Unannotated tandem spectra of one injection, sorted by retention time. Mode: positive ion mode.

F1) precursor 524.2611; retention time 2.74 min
120.0803 26
121.0800 16
136.0766 22
141.1023 21
200.1376 19
203.1005 23
213.1190 17
229.1150 17
229.1542 26
244.1197 25
247.1228 20
249.1233 16
277.1535 16
314.1666 28
316.0992 17
363.1410 22
381.2171 18
414.1626 16
521.2551 19
521.2789 18
522.2468 30
524.2620 100

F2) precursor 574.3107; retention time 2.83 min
86.0970 69
120.0849 32
129.1003 30
130.0634 33
141.0649 27
199.0948 25
215.1374 30
216.1432 28
217.1389 34
226.0822 30
229.1564 64
244.1595 29
258.1515 33
314.1220 29
357.1700 30
428.2181 28
458.2776 28
505.2676 29
539.2719 25
571.3547 31
572.3444 60
574.3124 100

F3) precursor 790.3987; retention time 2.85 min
86.0986 19
128.0712 21
129.1040 14
136.0753 23
156.0634 36
157.0633 14
180.0686 13
197.1299 13
204.1343 12
213.1230 34
214.1077 13
231.1315 100
232.1348 32
262.1346 14
275.1404 12
299.1229 17
317.1259 18
397.2491 14
786.4305 16
787.3931 21
788.3914 24
790.3978 71

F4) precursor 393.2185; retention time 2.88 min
86.0996 26
120.0836 86
128.1069 28
136.0703 55
181.0969 27
185.1260 24
187.1068 37
193.1030 26
225.1261 20
235.1401 38
242.0774 20
247.1071 23
254.1489 21
259.1740 19
262.1171 31
273.1786 32
314.1632 22
327.1756 21
335.1155 23
337.2015 20
390.8076 24
393.2199 100

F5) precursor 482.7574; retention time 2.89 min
86.0960 40
101.0754 30
114.1000 24
120.0804 98
136.0809 39
175.1194 46
185.0902 30
187.1411 86
188.1520 42
207.1103 32
215.1387 100
216.1366 25
219.1267 27
229.1535 31
262.1603 27
296.1142 27
328.2271 43
417.2013 44
469.1984 25
480.2472 53
481.2280 43
482.7602 30

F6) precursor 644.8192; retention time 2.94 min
86.0965 30
126.0542 52
155.0835 28
173.1272 28
176.1461 22
201.1257 23
215.1404 38
254.1567 26
257.0898 31
314.1678 22
326.1699 25
330.1698 23
417.2053 26
465.2399 23
483.2328 29
503.2335 24
571.7898 65
572.2993 100
572.7942 40
641.3168 31
642.3489 37
643.2515 25

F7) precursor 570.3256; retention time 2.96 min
86.0983 21
110.0736 26
187.1458 12
215.1392 17
217.1163 13
229.1513 15
230.1101 26
230.1367 14
328.2352 14
372.1474 15
406.2513 13
424.2691 49
425.2618 19
471.2317 15
552.7747 13
557.2377 15
567.1970 20
567.2777 14
567.3118 17
568.2217 13
568.2985 16
570.3295 100

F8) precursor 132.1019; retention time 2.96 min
85.9787 7
86.0268 6
86.0988 100
113.9632 14
121.9656 5
122.0207 5
132.1037 57

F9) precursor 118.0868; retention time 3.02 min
117.0678 9
117.4649 5
118.0869 100
118.1134 7

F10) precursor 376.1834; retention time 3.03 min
86.0988 15
110.0711 6
116.0705 10
120.0851 8
146.0646 6
147.1070 4
149.0701 6
171.1066 6
188.0704 4
231.0579 4
233.1281 13
233.1655 5
243.0724 6
252.1088 4
262.8232 4
279.1310 14
309.1424 6
328.1372 6
340.0903 4
348.1699 4
366.2027 4
376.1809 100

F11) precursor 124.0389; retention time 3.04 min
105.0489 7
124.0392 100

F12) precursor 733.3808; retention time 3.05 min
136.0748 11
156.0663 23
173.1273 13
180.0632 16
197.1344 11
215.1395 18
217.0972 18
229.1126 12
231.1330 100
232.1384 15
259.1047 12
271.0967 15
295.1393 11
297.2152 11
299.1218 36
340.1547 13
379.2332 13
521.3243 15
730.3469 19
730.4011 12
731.3416 12
733.3774 13

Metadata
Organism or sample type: Mus musculus
Instrument: maXis
Material: feces
Health: T1d, NASH driven HCC
Time: 6 months
Genotype: Pigr knockout
Antibiotics: none
Treatment: high-fat diet
Strain: C57Bl/6
Extract: ethanol-water (9:1)
Method: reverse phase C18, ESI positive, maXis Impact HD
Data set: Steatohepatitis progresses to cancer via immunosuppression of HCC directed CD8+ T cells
